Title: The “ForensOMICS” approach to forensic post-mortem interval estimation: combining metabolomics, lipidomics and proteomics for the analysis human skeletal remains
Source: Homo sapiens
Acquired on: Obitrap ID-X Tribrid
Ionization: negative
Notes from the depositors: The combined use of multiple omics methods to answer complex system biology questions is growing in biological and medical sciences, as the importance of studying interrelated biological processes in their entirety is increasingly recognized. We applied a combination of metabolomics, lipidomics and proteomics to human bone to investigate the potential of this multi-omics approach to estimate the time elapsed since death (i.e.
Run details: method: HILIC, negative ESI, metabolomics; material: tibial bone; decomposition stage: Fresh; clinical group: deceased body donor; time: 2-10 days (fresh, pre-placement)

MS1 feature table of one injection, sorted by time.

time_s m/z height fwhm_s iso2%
154 557.367 5.5e4 9 -
154 613.429 5.0e4 8 -
154 547.340 4.8e4 5 -
154 831.636 4.5e4 6 -
155 623.414 6.7e4 13 -
155 611.505 1.0e5 6 -
155 562.357 7.8e4 6 -
155 611.414 7.3e4 9 -
155 578.380 5.9e4 5 -
155 684.416 5.6e4 8 -
155 381.336 5.4e4 6 -
155 355.284 4.9e4 6 -
156 627.445 1.5e5 6 -
156 551.393 8.0e4 11 -
156 588.373 7.2e4 9 -
156 550.349 6.3e4 6 -
156 571.109 5.2e4 5 -
156 643.440 5.0e4 5 -
156 857.652 4.7e4 6 -
156 368.279 4.5e4 6 -
156 725.592 4.2e4 5 -
156 761.519 4.1e4 26 -
157 593.365 2.2e5 8 -
157 372.274 2.1e5 6 -
157 661.352 7.7e4 7 -
157 362.245 6.8e4 5 -
157 353.182 5.3e4 6 -
157 552.461 5.3e4 4 -
157 771.559 4.4e4 14 -
157 639.371 4.3e4 7 -
158 561.354 8.2e4 8 -
158 981.684 4.9e4 15 -
158 662.324 4.7e4 5 -
158 823.464 4.6e4 12 -
158 389.264 4.3e4 5 -
158 419.351 4.1e4 6 -
158 710.490 1.9e5 24 -
158 594.337 8.8e4 6 -
158 386.289 8.4e4 6 -
158 710.428 6.1e4 6 -
158 637.430 5.5e4 19 -
158 416.300 3.9e4 7 -
159 471.331 1.4e5 7 -
159 620.352 8.9e4 7 -
159 648.393 4.1e4 7 -
159 395.315 4.0e4 7 -
159 462.297 9.0e4 7 -
159 688.339 4.6e4 6 -
160 831.560 8.6e4 16 -
161 559.344 8.0e4 12 -
161 772.374 5.5e4 8 -
161 625.430 1.3e5 6 -
161 783.560 1.2e5 7 -
161 741.513 4.5e4 8 -
162 539.393 8.5e4 9 -
162 390.890 4.6e4 7 -
162 731.155 9.6e4 5 40
162 807.153 9.6e4 6 45
162 845.576 8.6e4 17 -
162 412.121 4.4e4 11 -
163 567.086 9.0e4 17 -
163 573.362 4.4e4 11 -
164 374.326 4.1e4 5 -
164 588.337 4.0e4 8 -
164 813.569 7.4e4 10 -
165 571.345 6.7e4 12 -
166 416.282 1.2e5 38 -
166 874.609 4.7e4 10 -
166 530.369 8.1e4 32 -
166 871.593 5.1e4 13 -
167 521.081 1.2e5 6 38
167 561.375 8.7e4 10 -
167 507.120 7.9e4 11 -
167 558.331 7.4e4 7 -
167 533.290 5.2e4 6 -
167 374.289 4.5e4 6 -
167 834.292 4.2e4 3 -
168 798.579 1.8e5 7 -
168 772.322 1.8e5 6 -
168 708.474 1.2e5 21 -
168 475.341 1.2e5 7 24
168 599.378 1.2e5 6 -
168 660.398 1.0e5 13 -
168 863.585 1.0e5 41 -
168 494.359 9.6e4 13 -
168 880.618 9.4e4 10 -
168 724.464 9.4e4 25 -
168 889.601 8.8e4 14 -
168 403.322 8.0e4 5 -
168 769.544 7.8e4 8 -
168 755.529 6.6e4 10 -
168 1091.721 6.6e4 4 -
168 383.290 6.2e4 4 -
168 988.987 5.8e4 6 -
168 467.336 5.7e4 7 -
168 778.278 5.1e4 3 -
168 572.343 4.9e4 14 -
168 402.284 4.9e4 4 -
168 773.486 4.9e4 10 -
168 494.150 4.8e4 23 -
168 732.441 4.6e4 17 -
168 508.120 4.6e4 7 -
168 626.318 4.6e4 5 -
168 799.467 4.0e4 5 -
168 740.536 3.9e4 7 -
168 371.064 2.1e5 10 -
168 409.330 2.0e5 5 -
168 834.578 1.2e5 10 -
168 553.409 1.2e5 6 -
168 840.309 1.1e5 5 -
168 843.580 1.0e5 9 -
168 453.357 9.4e4 5 -
168 620.323 9.1e4 6 -
168 613.393 7.7e4 9 -
168 819.559 7.1e4 26 -
168 688.311 7.1e4 6 -
168 766.305 6.7e4 5 -
168 698.318 6.3e4 6 -
168 383.315 6.1e4 5 -
168 527.393 5.7e4 5 -
168 865.562 4.9e4 4 -
168 869.632 4.8e4 7 -
168 565.445 4.7e4 7 -
168 439.353 4.5e4 6 -
168 700.503 4.3e4 7 -
169 587.505 1.4e5 4 -
169 511.471 1.3e5 3 -
169 564.264 9.5e4 6 -
169 440.283 9.0e4 6 -
169 710.291 7.9e4 5 -
169 655.439 6.1e4 6 -
169 591.365 5.9e4 10 -
169 908.295 5.8e4 7 -
169 861.567 5.2e4 6 -
169 961.659 4.8e4 5 -
169 512.176 4.4e4 15 -
169 795.560 1.5e5 11 -
169 821.612 1.5e5 16 -
169 767.491 7.9e4 10 -
169 864.587 7.8e4 14 -
169 353.162 5.8e4 5 -
169 699.501 5.7e4 9 -
169 1015.668 5.5e4 6 -
169 423.144 5.4e4 5 -
169 764.576 5.1e4 16 -
169 375.256 4.9e4 9 -
169 752.534 4.7e4 12 -
169 812.558 4.5e4 11 -
169 583.213 4.5e4 13 -
169 715.532 4.4e4 7 -
169 1049.671 4.4e4 4 -
170 481.329 2.1e5 10 -
170 693.492 2.0e5 28 -
170 601.393 1.7e5 8 -
170 822.578 1.7e5 9 -
170 379.278 1.5e5 10 -
170 439.282 1.2e5 8 -
170 649.442 1.2e5 6 -
170 691.477 1.2e5 14 -
170 471.379 8.8e4 6 -
170 814.601 8.3e4 6 -
170 529.336 7.0e4 5 -
170 557.367 6.8e4 10 -
170 374.130 6.6e4 3 -
170 1003.668 5.9e4 9 -
170 1111.004 5.2e4 5 -
170 452.310 4.9e4 7 -
170 531.351 4.8e4 4 -
170 921.587 4.8e4 13 -
170 373.061 4.6e4 6 -
170 833.575 2.1e5 19 -
170 594.375 2.0e5 7 -
170 807.560 1.9e5 27 -
170 537.487 1.3e5 5 -
170 511.174 1.2e5 13 -
170 1035.693 1.2e5 21 -
170 869.595 1.1e5 9 -
170 527.288 9.9e4 10 -
170 837.569 9.5e4 15 -
170 741.475 8.6e4 10 -
170 725.518 8.4e4 8 -
170 805.622 8.0e4 10 -
170 411.268 6.9e4 10 -
170 671.430 6.4e4 16 -
170 883.648 6.3e4 6 -
170 891.577 6.2e4 14 -
170 749.518 6.0e4 14 -
170 381.336 5.6e4 4 -
170 737.481 5.1e4 6 -
170 445.083 4.2e4 13 -
171 657.455 2.0e5 9 -
171 947.565 5.7e4 8 -
171 1007.700 5.6e4 6 -
171 895.571 5.5e4 10 -
171 548.295 5.5e4 3 -
171 752.497 3.9e4 6 -
172 879.578 2.3e5 6 -
172 691.534 1.4e5 9 -
172 859.589 1.2e5 7 -
172 697.447 1.2e5 12 -
172 483.326 1.0e5 10 -
172 1034.679 8.7e4 12 -
172 1025.666 7.7e4 9 -
172 973.580 7.2e4 5 -
172 537.320 7.2e4 6 -
172 753.548 6.4e4 6 -
172 469.127 6.4e4 13 -
172 757.469 6.3e4 10 -
172 749.481 6.0e4 9 -
172 586.357 5.7e4 14 -
172 896.573 5.5e4 10 -
172 885.589 5.2e4 16 -
172 964.678 4.8e4 3 -
172 687.425 4.7e4 12 -
172 403.287 2.3e5 10 -
172 905.593 2.3e5 6 -
172 405.266 2.2e5 7 -
172 569.335 2.1e5 9 -
172 477.321 2.0e5 4 -
172 727.607 1.8e5 4 -
172 717.469 1.7e5 10 -
172 861.606 1.7e5 12 -
172 669.492 1.7e5 10 -
172 544.384 1.7e5 6 -
172 716.457 1.6e5 8 -
172 641.374 1.5e5 10 -
172 848.593 1.5e5 12 -
172 1037.708 1.5e5 9 -
172 875.584 1.4e5 5 -
172 405.302 1.4e5 10 -
172 718.473 1.3e5 11 -
172 849.568 1.3e5 9 -
172 617.381 1.1e5 5 -
172 420.321 1.1e5 12 -
172 1051.688 1.1e5 16 -
172 694.495 1.1e5 9 -
172 590.279 1.1e5 5 -
172 674.448 1.1e5 9 -
172 739.534 1.0e5 14 -
172 805.544 1.0e5 9 -
172 731.440 9.7e4 15 -
172 1053.702 9.6e4 11 -
172 482.331 9.3e4 10 -
172 743.492 9.2e4 10 -
172 753.475 9.2e4 7 -
172 895.648 9.2e4 7 -
172 723.465 9.1e4 10 -
172 783.486 8.8e4 6 -
172 580.384 8.5e4 7 -
172 1023.729 8.2e4 7 -
172 379.177 7.7e4 4 -
172 397.087 7.5e4 10 -
172 877.562 7.5e4 9 -
172 873.576 7.4e4 3 -
172 739.460 7.3e4 8 -
172 679.442 7.1e4 8 -
172 765.476 7.0e4 13 -
172 467.300 6.9e4 8 -
172 536.197 6.9e4 16 -
172 422.111 6.7e4 10 -
172 580.528 6.7e4 3 -
172 647.427 6.5e4 7 -
172 1009.672 6.2e4 9 -
172 878.603 6.1e4 17 -
172 893.594 6.1e4 12 -
172 844.585 6.0e4 9 -
172 692.481 6.0e4 12 -
172 911.604 5.9e4 10 -
172 922.587 5.9e4 6 -
172 684.425 5.6e4 12 -
172 750.518 5.6e4 8 -
172 785.500 5.6e4 6 -
172 682.495 5.4e4 18 -
172 449.159 5.3e4 3 -
172 683.154 5.2e4 6 -
172 979.668 5.1e4 12 -
172 1050.674 5.1e4 8 -
172 806.624 5.0e4 9 -
172 754.512 4.8e4 7 -
172 842.566 4.7e4 9 -
172 820.561 4.7e4 23 -
172 961.658 4.6e4 31 -
172 882.636 4.6e4 10 -
173 570.399 2.0e5 7 -
173 744.489 1.4e5 11 -
173 705.492 1.2e5 11 -
173 513.378 1.1e5 13 -
173 1033.678 7.9e4 14 -
173 545.367 7.0e4 9 -
173 751.533 6.7e4 12 -
173 900.602 6.6e4 5 -
173 721.450 6.3e4 9 -
173 615.167 5.6e4 3 -
173 768.492 5.4e4 14 -
173 441.279 5.3e4 7 -
173 903.579 5.1e4 17 -
173 591.461 4.7e4 5 -
173 534.355 4.5e4 6 -
173 775.534 4.0e4 23 -
173 625.260 4.0e4 12 -
173 736.505 3.9e4 16 -
173 618.384 9.9e4 10 -
173 689.437 9.5e4 8 -
173 587.389 8.6e4 5 -
173 560.370 5.8e4 4 -
173 1005.684 5.2e4 14 -
173 1049.671 4.1e4 7 -
173 447.062 4.0e4 14 -
174 673.445 1.7e5 11 -
174 655.471 1.3e5 8 -
174 715.454 1.0e5 11 -
174 520.908 9.4e4 52 -
174 740.459 7.2e4 13 -
174 606.322 6.4e4 19 -
174 390.890 5.8e4 20 -
174 896.652 5.5e4 8 -
174 919.608 5.4e4 9 -
174 784.486 4.9e4 15 -
174 878.563 4.3e4 10 -
174 672.432 4.2e4 10 -
174 719.472 7.8e4 12 -
174 362.263 6.8e4 4 -
174 1052.689 6.7e4 13 -
174 361.269 6.5e4 6 -
174 722.450 6.1e4 5 -
174 714.442 5.4e4 14 -
174 549.354 5.1e4 11 -
174 547.179 4.8e4 6 -
174 747.465 4.8e4 10 -
174 1007.655 4.2e4 7 -
174 496.373 4.0e4 2 -
175 700.464 2.2e5 14 -
175 360.266 1.5e5 5 -
175 742.474 1.1e5 11 -
175 644.400 9.9e4 8 -
175 509.328 6.2e4 4 -
175 387.285 5.8e4 3 -
175 713.440 5.2e4 14 -
175 588.372 4.3e4 6 -
175 886.593 4.1e4 13 -
176 698.448 9.9e4 21 -
176 799.464 7.0e4 6 -
176 571.383 6.7e4 8 -
176 477.357 8.5e4 6 -
176 575.370 5.4e4 12 -
176 758.468 4.9e4 17 -
176 782.467 4.2e4 13 -
177 441.357 4.2e4 7 -
177 841.473 4.2e4 6 -
177 602.392 9.0e4 19 -
177 576.373 8.8e4 8 -
177 779.490 4.7e4 12 -
178 681.490 1.4e5 14 -
178 797.449 4.4e4 10 -
178 387.201 3.9e4 5 -
178 559.383 1.3e5 11 -
178 825.479 8.7e4 6 -
179 646.129 6.8e4 5 -
179 647.126 6.5e4 6 -
179 837.569 5.3e4 12 -
180 552.365 7.3e4 6 -
180 672.147 4.8e4 6 -
180 726.386 4.3e4 23 -
180 585.399 1.6e5 12 -
180 645.128 8.2e4 6 -
180 823.463 5.5e4 12 -
180 387.095 4.8e4 6 -
180 795.433 3.8e4 8 -
181 821.449 4.7e4 16 -
181 537.378 4.4e4 8 -
183 763.534 1.3e5 12 -
183 600.374 1.0e5 21 -
183 583.382 8.5e4 7 -
183 761.518 6.5e4 10 -
183 830.583 3.9e4 19 -
183 553.409 7.3e4 7 -
183 611.414 6.1e4 17 -
183 375.274 4.3e4 9 -
184 582.375 4.3e4 9 -
184 530.369 7.2e4 25 -
185 464.313 2.4e5 6 -
185 865.637 9.1e4 9 -
185 445.083 6.7e4 5 -
185 368.290 6.4e4 6 -
185 673.487 4.7e4 10 -
185 391.260 8.4e4 9 -
185 626.389 8.3e4 9 -
185 782.584 5.9e4 30 -
185 587.413 5.3e4 8 -
185 580.396 4.9e4 8 -
185 693.545 4.5e4 3 -
185 801.549 3.9e4 9 -
186 609.398 7.2e4 10 -
186 839.584 7.2e4 18 -
186 699.502 4.9e4 12 -
186 813.568 4.1e4 5 -
187 401.289 9.9e4 7 -
187 874.609 9.3e4 15 -
187 719.562 5.8e4 3 -
187 723.376 4.6e4 9 -
